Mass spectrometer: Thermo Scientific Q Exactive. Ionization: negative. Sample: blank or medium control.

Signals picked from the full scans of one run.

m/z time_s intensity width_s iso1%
228.958 306 8.8e4 6 -
250.940 306 4.0e4 12 -
428.120 306 4.0e4 4 -
307.073 306 3.7e4 4 -
122.968 306 2.5e4 10 -
124.004 306 2.2e4 19 -
118.994 307 1.7e5 12 -
281.054 307 6.4e4 5 -
230.948 307 3.4e4 8 -
182.042 307 3.0e4 4 -
221.155 307 2.8e4 81 -
178.087 307 2.5e4 59 -
299.259 307 2.0e4 13 -
229.953 307 6.2e4 14 -
184.968 307 4.4e4 14 -
166.957 307 3.6e4 21 -
251.935 307 3.1e4 23 -
391.054 307 2.6e4 5 -
189.077 307 2.6e4 24 -
269.010 307 2.5e4 5 -
255.196 307 2.4e4 11 -
236.105 307 2.0e4 8 -
305.081 308 7.4e4 8 -
185.963 308 6.1e4 33 -
294.179 308 4.9e4 18 -
210.150 308 3.8e4 10 -
107.036 308 2.2e4 7 -
253.144 308 9.6e4 8 -
270.171 308 3.2e4 7 -
209.155 308 2.7e4 9 -
285.207 308 2.3e4 8 -
169.050 308 2.2e4 9 -
241.181 308 2.2e4 16 -
213.150 309 8.2e4 7 -
199.134 309 6.8e4 5 -
270.207 309 5.6e4 4 -
181.025 309 2.8e4 39 -
269.139 309 2.6e4 78 -
187.134 309 2.5e4 14 -
179.071 309 2.0e4 19 -
